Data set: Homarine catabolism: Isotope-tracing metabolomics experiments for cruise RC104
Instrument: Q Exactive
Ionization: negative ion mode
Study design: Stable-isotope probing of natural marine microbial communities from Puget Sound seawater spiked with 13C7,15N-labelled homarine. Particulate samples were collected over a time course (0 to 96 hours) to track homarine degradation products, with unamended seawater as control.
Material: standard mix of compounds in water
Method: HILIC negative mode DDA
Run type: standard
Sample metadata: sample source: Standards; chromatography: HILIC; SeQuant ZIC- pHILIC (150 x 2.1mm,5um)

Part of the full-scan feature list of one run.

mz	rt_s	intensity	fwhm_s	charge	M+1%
212.0183	1038	2.9e4	45	-	-
117.9275	1038	2.0e4	17	-	-
255.9227	1038	2.0e4	21	-	-
104.0241	1038	1.8e4	9	-	-
108.0384	1038	1.3e4	21	-	-
221.9437	1038	1.3e4	6	-	-
143.0702	1038	1.2e4	11	-	-
318.8863	1039	1.3e4	16	-	-
154.0864	1039	1.3e4	16	-	-
326.8751	1039	1.2e4	5	-	-
184.0621	1039	1.2e4	7	-	-
157.0002	1039	1.0e4	15	-	-
212.0266	1040	1.4e4	21	-	-
203.0931	1040	1.3e4	18	-	-
250.9629	1040	1.3e4	13	-	-
298.9034	1040	1.1e4	10	-	-
121.0283	1041	3.8e4	9	-	-
212.1327	1041	2.4e4	20	-	-
131.9968	1042	1.2e4	29	-	-
212.8737	1044	4.5e4	16	-	-
211.2800	1045	4.2e4	9	-	-
264.9106	1045	2.2e4	125	-	-
201.0774	1045	1.7e4	21	-	-
158.0463	1045	9.9e3	17	-	-
319.8855	1046	1.5e4	13	-	-
174.9736	1048	3.0e4	18	-	-
61.0038	1048	1.8e4	23	-	-
78.9176	1048	1.7e4	11	-	-
256.9217	1048	1.6e4	22	-	-
90.9323	1048	1.4e4	14	-	-
95.0602	1048	1.4e4	26	-	-
151.0504	1048	1.2e4	17	-	-
264.4120	1049	2.7e4	13	-	-
194.9694	1049	1.7e4	35	-	-
271.9006	1049	1.6e4	37	-	-
174.0664	1049	1.6e4	27	-	-
103.0388	1049	1.5e4	44	-	-
356.8939	1049	1.4e4	36	-	-
118.0035	1049	1.3e4	78	-	-
263.9117	1050	3.3e4	20	-	-
233.9339	1050	1.4e4	6	-	-
144.0656	1050	1.0e4	13	-	-
179.9413	1051	1.5e4	17	-	-
75.0075	1053	5.9e4	100	-	-
251.4226	1053	1.6e4	11	-	-
293.1759	1053	1.5e4	37	-	-
122.0236	1054	1.5e4	60	-	-
272.8993	1054	1.3e4	23	-	-
340.9165	1054	9.8e3	13	-	-
208.9492	1055	4.2e4	14	-	-
262.9015	1055	1.7e4	45	-	-
311.8967	1055	1.6e4	14	-	-
220.9441	1055	1.4e4	8	-	-
134.9874	1055	1.3e4	55	-	-
267.9025	1055	1.3e4	15	-	-
61.9980	1056	2.7e4	32	-	-
316.9013	1056	2.6e4	33	-	-
157.0106	1056	1.8e4	6	-	-
104.0242	1056	1.7e4	17	-	-
114.0548	1056	1.5e4	34	-	-
249.9659	1056	1.4e4	42	-	-
211.0666	1056	1.2e4	15	-	-
250.9628	1058	1.6e4	35	-	-
61.1153	1059	2.4e4	15	-	-
128.0342	1060	1.4e4	43	-	-
255.9229	1060	1.1e4	11	-	-
117.0032	1060	1.1e4	10	-	-
143.0703	1060	1.1e4	9	-	-
187.9301	1061	1.2e4	23	-	-
212.2363	1063	4.2e4	15	-	-
242.9332	1063	1.7e4	15	-	-
258.9108	1063	1.3e4	13	-	-
211.9117	1064	5.3e4	28	-	-
215.9932	1064	2.0e4	49	-	-
195.9470	1064	1.4e4	15	-	-
199.9377	1064	1.3e4	10	-	-
96.9836	1064	1.3e4	58	-	-
166.9515	1064	1.2e4	15	-	-
177.0774	1065	4.4e4	8	-	-
208.9493	1065	3.5e4	15	-	-
84.0191	1065	2.1e4	11	-	-
253.9243	1065	1.7e4	10	-	-
262.9119	1065	1.2e4	7	-	-
66.0085	1067	4.2e4	15	-	-
94.0034	1067	2.4e4	21	-	-
212.2387	1067	2.1e4	13	-	-
211.9134	1067	2.0e4	11	-	-
129.0294	1067	1.6e4	24	-	-
67.0289	1067	1.5e4	20	-	-
94.9125	1067	1.2e4	47	-	-
115.0290	1067	1.2e4	10	-	-
212.8747	1068	3.2e4	8	-	-
116.9584	1068	1.7e4	21	-	-
262.4135	1068	1.5e4	9	-	-
261.9131	1069	1.6e4	31	-	-
76.0027	1069	1.6e4	24	-	-
117.0446	1069	1.5e4	15	-	-
273.9251	1069	1.0e4	6	-	-
92.9743	1071	1.6e4	84	-	-
300.9239	1072	1.8e4	26	-	-
